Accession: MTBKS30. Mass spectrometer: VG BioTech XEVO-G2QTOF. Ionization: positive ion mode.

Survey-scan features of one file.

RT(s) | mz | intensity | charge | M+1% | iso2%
44 | 110.007 | 1.6e2 | - | - | -
49 | 124.922 | 3.8e2 | - | - | -
49 | 122.924 | 1.6e3 | - | - | -
58 | 70.065 | 5.4e2 | - | - | -
61 | 142.122 | 1.2e3 | 1 | 12 | -
64 | 93.070 | 7.6e1 | - | - | -
77 | 70.066 | 4.6e2 | - | - | -
77 | 128.107 | 4.1e2 | - | - | -
78 | 70.064 | 5.0e2 | - | - | -
80 | 82.029 | 2.9e2 | - | - | -
85 | 84.044 | 6.0e2 | - | - | -
99 | 143.127 | 1.4e2 | - | - | -
99 | 93.071 | 5.4e1 | - | - | -
100 | 93.067 | 4.4e1 | - | - | -
101 | 143.122 | 1.4e2 | - | - | -
104 | 142.122 | 2.9e3 | 1 | 9 | -
105 | 111.081 | 5.6e2 | - | - | -
108 | 93.070 | 3.8e2 | - | - | -
109 | 103.054 | 3.7e2 | - | - | -
109 | 121.064 | 3.0e3 | 1 | 10 | -
109 | 91.053 | 3.5e2 | - | - | -
110 | 77.038 | 2.8e2 | - | - | -
117 | 98.059 | 1.2e2 | - | - | -
117 | 142.086 | 1.0e2 | - | - | -
118 | 188.091 | 5.7e2 | - | - | -
122 | 91.055 | 2.5e2 | - | - | -
123 | 91.051 | 2.4e2 | - | - | -
123 | 136.053 | 6.6e1 | - | - | -
123 | 151.075 | 1.2e3 | 1 | 12 | -
123 | 119.049 | 3.7e2 | - | - | -
123 | 92.055 | 5.9e1 | - | - | -
124 | 92.060 | 4.9e1 | - | - | -
125 | 152.076 | 6.8e1 | - | - | -
125 | 120.055 | 5.1e1 | - | - | -
136 | 166.084 | 1.8e2 | - | - | -
137 | 120.079 | 9.0e2 | 1 | 16 | -
137 | 103.054 | 7.8e1 | - | - | -
139 | 137.057 | 1.7e2 | - | - | -
140 | 165.053 | 1.2e2 | - | - | -
140 | 109.063 | 6.2e1 | - | - | -
145 | 234.110 | 1.6e2 | - | - | -
145 | 89.107 | 1.2e2 | - | - | -
145 | 89.039 | 6.3e1 | - | - | -
146 | 163.039 | 8.3e2 | 1 | 15 | -
146 | 135.044 | 1.7e2 | - | - | -
146 | 251.138 | 6.6e2 | 1 | 19 | -
146 | 117.030 | 1.5e2 | - | - | -
148 | 164.035 | 6.4e1 | - | - | -
148 | 234.117 | 1.3e2 | - | - | -
150 | 251.142 | 1.0e2 | - | - | -
152 | 163.034 | 1.5e2 | - | - | -
159 | 165.085 | 5.5e1 | - | - | -
159 | 165.091 | 1.9e2 | - | - | -
159 | 150.066 | 6.0e1 | - | - | -
161 | 79.054 | 4.6e1 | - | - | -
161 | 145.029 | 1.4e3 | - | - | -
161 | 118.036 | 1.7e2 | - | - | -
161 | 146.028 | 1.5e2 | - | - | -
162 | 163.038 | 3.3e3 | 1 | 11 | -
162 | 135.043 | 1.1e3 | 1 | 8 | -
162 | 117.033 | 7.6e2 | - | - | -
162 | 89.038 | 4.7e2 | - | - | -
166 | 102.045 | 3.8e1 | - | - | -
168 | 119.048 | 1.3e2 | - | - | -
168 | 103.054 | 7.7e2 | - | - | -
168 | 79.054 | 6.6e2 | - | - | -
169 | 135.080 | 1.3e4 | 1 | 11 | 1
169 | 105.069 | 2.7e3 | 1 | 10 | -
169 | 91.053 | 2.1e2 | - | - | -
169 | 120.056 | 7.1e2 | - | - | -
169 | 107.087 | 7.9e1 | - | - | -
170 | 77.038 | 3.5e2 | - | - | -
170 | 104.055 | 1.2e2 | - | - | -
170 | 92.061 | 7.3e1 | - | - | -
170 | 92.055 | 6.2e1 | - | - | -
171 | 108.058 | 3.5e1 | - | - | -
175 | 120.058 | 9.0e1 | - | - | -
178 | 103.058 | 2.1e1 | - | - | -
182 | 451.114 | 8.8e1 | - | - | -
182 | 757.219 | 9.1e2 | - | - | -
183 | 287.056 | 1.8e3 | - | - | -
183 | 85.030 | 8.7e1 | - | - | -
185 | 163.039 | 2.9e3 | 1 | 11 | -
185 | 135.043 | 8.6e2 | - | - | -
185 | 117.033 | 7.3e2 | - | - | -
185 | 145.028 | 1.2e3 | 1 | 13 | -
185 | 89.038 | 4.8e2 | 1 | 9 | -
186 | 79.055 | 7.8e1 | - | - | -
193 | 177.054 | 9.2e2 | 1 | 13 | -
193 | 117.032 | 4.5e2 | - | - | -
193 | 145.028 | 1.1e3 | 1 | 12 | -
193 | 89.038 | 1.2e2 | - | - | -
193 | 149.057 | 1.1e2 | - | - | -
205 | 163.038 | 4.4e2 | - | - | -
208 | 95.087 | 8.1e1 | - | - | -
208 | 207.134 | 4.0e1 | - | - | -
208 | 149.097 | 1.1e2 | - | - | -
208 | 123.083 | 7.5e1 | - | - | -
209 | 95.084 | 8.2e1 | - | - | -
214 | 87.096 | 5.9e1 | - | - | -
215 | 235.182 | 9.9e2 | - | - | -
215 | 235.180 | 1.1e3 | - | - | -
215 | 86.096 | 9.0e2 | - | - | -
216 | 236.186 | 2.0e2 | - | - | -
231 | 224.164 | 1.3e3 | - | - | -
231 | 124.109 | 2.6e2 | - | - | -
235 | 303.049 | 4.9e3 | 1 | 18 | -
235 | 466.104 | 1.8e2 | - | - | -
251 | 449.109 | 4.8e2 | 1 | 38 | -
251 | 129.052 | 1.6e2 | - | - | -
251 | 287.055 | 4.2e3 | 1 | 15 | -
251 | 595.167 | 7.6e2 | - | - | -
251 | 147.061 | 4.4e1 | - | - | -
252 | 433.110 | 6.5e1 | - | - | -
257 | 139.076 | 2.1e2 | - | - | -
257 | 583.227 | 1.8e2 | - | - | -
258 | 185.081 | 1.9e2 | - | - | -
265 | 627.302 | 8.7e1 | - | - | -
265 | 169.082 | 8.2e1 | - | - | -
268 | 593.300 | 7.3e1 | - | - | -
269 | 592.283 | 1.2e2 | - | - | -
269 | 265.162 | 1.0e2 | - | - | -
274 | 123.080 | 1.3e2 | - | - | -
274 | 299.171 | 7.0e1 | - | - | -
274 | 624.282 | 2.3e3 | 1 | 27 | -
274 | 606.269 | 1.8e3 | 1 | 53 | -
274 | 438.196 | 6.2e2 | - | - | -
274 | 281.151 | 1.9e2 | - | - | -
274 | 588.273 | 8.6e1 | - | - | -
274 | 225.125 | 3.1e1 | - | - | -
275 | 439.189 | 1.8e2 | - | - | -
275 | 123.076 | 6.5e1 | - | - | -
275 | 197.088 | 2.8e1 | - | - | -
276 | 590.275 | 2.0e3 | - | - | -
276 | 170.085 | 8.8e1 | - | - | -
276 | 261.129 | 8.3e1 | - | - | -
277 | 608.282 | 3.1e3 | 1 | 21 | -
277 | 609.284 | 1.1e3 | - | - | -
277 | 283.169 | 6.3e2 | - | - | -
277 | 169.085 | 5.9e2 | - | - | -
277 | 209.099 | 1.6e2 | - | - | -
277 | 125.096 | 1.3e2 | - | - | -
289 | 606.272 | 1.2e3 | 1 | 33 | -
290 | 438.197 | 6.0e2 | - | - | -
291 | 299.163 | 3.1e2 | - | - | -
292 | 119.085 | 1.5e2 | - | - | -
299 | 438.195 | 2.8e3 | - | - | -
299 | 606.274 | 1.8e3 | - | - | -
299 | 169.086 | 1.0e3 | - | - | -
299 | 122.027 | 6.2e2 | - | - | -
299 | 170.083 | 8.0e1 | - | - | -
302 | 753.329 | 2.7e3 | - | - | -
302 | 737.339 | 1.0e2 | - | - | -
303 | 88.037 | 5.6e1 | - | - | -
309 | 423.287 | 9.8e1 | - | - | -
314 | 590.280 | 3.0e3 | 1 | 43 | 10
314 | 171.083 | 1.3e2 | - | - | -
315 | 122.027 | 2.0e3 | - | - | -
315 | 169.085 | 1.4e3 | - | - | -
315 | 283.169 | 1.1e3 | - | - | -
315 | 301.181 | 1.1e3 | - | - | -
318 | 145.102 | 4.0e1 | - | - | -
320 | 485.263 | 4.3e2 | - | - | -
322 | 139.075 | 5.8e1 | - | - | -
322 | 143.086 | 2.5e1 | - | - | -
325 | 125.063 | 6.7e1 | - | - | -
329 | 1201.453 | 2.2e3 | - | - | -
329 | 503.263 | 1.6e3 | - | - | -
329 | 467.235 | 5.6e2 | - | - | -
329 | 170.087 | 2.0e2 | - | - | -
332 | 123.082 | 3.9e2 | - | - | -
335 | 125.096 | 1.7e2 | - | - | -
347 | 207.116 | 2.0e1 | - | - | -
349 | 451.245 | 8.8e1 | - | - | -
350 | 532.209 | 8.6e1 | - | - | -
351 | 169.085 | 2.3e3 | 1 | 5 | -
351 | 567.224 | 1.8e3 | 1 | 28 | 8
351 | 123.080 | 3.7e2 | - | - | -
351 | 531.197 | 1.5e2 | - | - | -
351 | 265.156 | 1.0e2 | - | - | -
351 | 549.232 | 6.2e1 | - | - | -
351 | 125.095 | 2.4e2 | - | - | -
351 | 170.087 | 1.6e2 | - | - | -
352 | 568.238 | 2.8e2 | - | - | -
352 | 549.213 | 1.5e2 | - | - | -
352 | 550.227 | 4.7e1 | - | - | -
352 | 125.064 | 3.8e1 | - | - | -
363 | 485.254 | 1.9e3 | - | - | -
363 | 169.085 | 1.9e3 | 1 | 13 | -
373 | 281.156 | 4.2e1 | - | - | -
377 | 123.080 | 8.6e1 | - | - | -
384 | 451.252 | 4.5e2 | - | - | -
385 | 452.248 | 1.6e2 | - | - | -
391 | 435.229 | 4.7e1 | - | - | -
391 | 247.143 | 4.3e1 | - | - | -
392 | 435.244 | 1.7e2 | - | - | -
392 | 265.161 | 1.2e2 | - | - | -
393 | 265.154 | 7.2e1 | - | - | -
396 | 283.170 | 7.1e1 | - | - | -
399 | 452.252 | 9.9e1 | - | - | -
